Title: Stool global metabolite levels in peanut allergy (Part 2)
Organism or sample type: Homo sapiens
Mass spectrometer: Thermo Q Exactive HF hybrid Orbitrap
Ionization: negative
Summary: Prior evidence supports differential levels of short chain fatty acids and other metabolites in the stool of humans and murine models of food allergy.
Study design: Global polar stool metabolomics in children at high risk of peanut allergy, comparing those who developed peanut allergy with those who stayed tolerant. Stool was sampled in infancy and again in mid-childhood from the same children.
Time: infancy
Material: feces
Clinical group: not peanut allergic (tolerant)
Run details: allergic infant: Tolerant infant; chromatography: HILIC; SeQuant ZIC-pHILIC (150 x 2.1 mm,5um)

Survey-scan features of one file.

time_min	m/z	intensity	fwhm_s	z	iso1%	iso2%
5.85	130.050	3.7e4	11	-	-	-
5.87	188.092	2.1e5	20	1	4	-
5.87	195.002	1.0e5	17	-	-	-
5.87	340.082	6.7e4	18	-	-	-
5.87	186.041	6.7e4	9	-	-	-
5.87	172.994	6.6e4	9	-	-	-
5.87	111.297	5.5e4	16	-	-	-
5.87	175.080	5.4e4	13	-	-	-
5.87	133.001	5.4e4	17	-	-	-
5.87	110.742	5.3e4	8	-	-	-
5.87	129.055	5.3e4	33	-	-	-
5.87	235.170	5.0e4	29	-	-	-
5.87	165.989	4.5e4	14	-	-	-
5.87	168.066	4.2e4	18	-	-	-
5.87	166.045	4.1e4	16	-	-	-
5.87	249.091	3.8e4	20	-	-	-
5.89	87.029	1.6e5	7	-	-	-
5.89	143.107	1.4e5	20	-	-	-
5.89	112.016	1.3e5	17	-	-	-
5.89	113.023	9.5e4	25	-	-	-
5.89	116.071	5.7e4	8	-	-	-
5.89	262.129	5.3e4	36	-	-	-
5.89	123.901	5.0e4	22	-	-	-
5.89	133.000	3.8e4	5	-	-	-
5.91	115.039	2.0e5	24	-	-	-
5.91	121.029	1.7e5	21	-	-	-
5.91	111.040	1.2e5	4	-	-	-
5.91	135.044	7.7e4	24	-	-	-
5.91	129.019	6.9e4	12	-	-	-
5.91	126.997	5.2e4	5	-	-	-
5.91	198.049	4.5e4	7	-	-	-
5.91	114.055	4.4e4	22	-	-	-
5.91	134.046	4.0e4	19	-	-	-
5.91	279.108	3.8e4	13	-	-	-
5.91	178.595	3.7e4	12	-	-	-
5.91	243.051	3.6e4	32	-	-	-
5.93	143.034	2.4e5	39	-	-	-
5.93	106.040	7.3e4	7	-	-	-
5.93	239.048	6.5e4	24	-	-	-
5.93	171.139	6.4e4	35	-	-	-
5.93	91.039	4.9e4	60	-	-	-
5.93	358.198	4.8e4	41	-	-	-
5.93	145.050	3.9e4	17	-	-	-
5.93	138.019	3.6e4	13	-	-	-
5.96	115.076	1.2e5	31	-	-	-
5.96	106.040	4.7e4	22	-	-	-
5.96	75.008	4.3e4	36	-	-	-
5.96	159.066	3.6e4	24	-	-	-
5.98	163.039	1.7e5	21	-	-	-
5.98	87.008	1.2e5	28	-	-	-
5.98	111.008	9.6e4	17	-	-	-
5.98	103.058	7.6e4	21	-	-	-
5.98	129.019	7.6e4	10	-	-	-
5.98	113.035	7.5e4	12	-	-	-
5.98	114.935	6.2e4	19	-	-	-
5.98	727.376	5.7e4	43	-	-	-
5.98	96.969	4.9e4	16	-	-	-
5.98	88.039	4.2e4	29	-	-	-
6.00	125.035	5.6e4	16	-	-	-
6.00	156.066	4.7e4	16	-	-	-
6.00	286.072	4.4e4	25	-	-	-
6.02	152.035	2.4e5	24	-	-	-
6.02	121.029	1.3e5	20	-	-	-
6.02	181.017	9.8e4	28	-	-	-
6.02	206.049	6.8e4	25	-	-	-
6.05	211.072	2.4e5	29	-	-	-
6.05	131.071	1.3e5	29	-	-	-
6.05	103.998	4.2e4	29	-	-	-
6.05	114.019	3.5e4	12	-	-	-
6.07	144.975	2.4e5	51	-	-	-
6.07	242.082	6.9e4	27	-	-	-
6.07	95.979	5.2e4	27	-	-	-
6.07	131.034	5.0e4	11	-	-	-
6.09	73.017	2.5e5	5	-	-	-
6.09	158.082	2.0e5	27	-	-	-
6.09	240.056	5.7e4	33	-	-	-
6.09	114.935	4.7e4	11	-	-	-
6.09	105.054	4.0e4	16	-	-	-
6.09	104.017	3.8e4	18	-	-	-
6.11	105.055	9.6e4	23	-	-	-
6.11	151.984	6.9e4	16	-	-	-
6.11	243.098	3.9e4	28	-	-	-
6.11	122.967	3.6e4	15	-	-	-
6.11	197.118	3.5e4	14	-	-	-
6.13	73.018	2.1e5	5	-	-	-
6.13	143.107	1.4e5	14	-	-	-
6.13	257.078	8.6e4	19	-	-	-
6.13	151.007	4.4e4	14	-	-	-
6.13	151.983	3.7e4	17	-	-	-
6.16	187.061	8.9e4	14	-	-	-
6.16	110.975	8.3e4	16	-	-	-
6.16	206.049	4.5e4	10	-	-	-
6.18	156.066	4.9e4	12	-	-	-
6.18	216.087	4.7e4	28	-	-	-
6.18	401.109	4.1e4	7	-	-	-
6.21	201.087	5.9e4	29	-	-	-
6.21	145.013	5.8e4	15	-	-	-
6.21	185.068	5.5e4	12	-	-	-
6.21	269.139	5.2e4	16	-	-	-
6.21	189.076	4.3e4	11	-	-	-
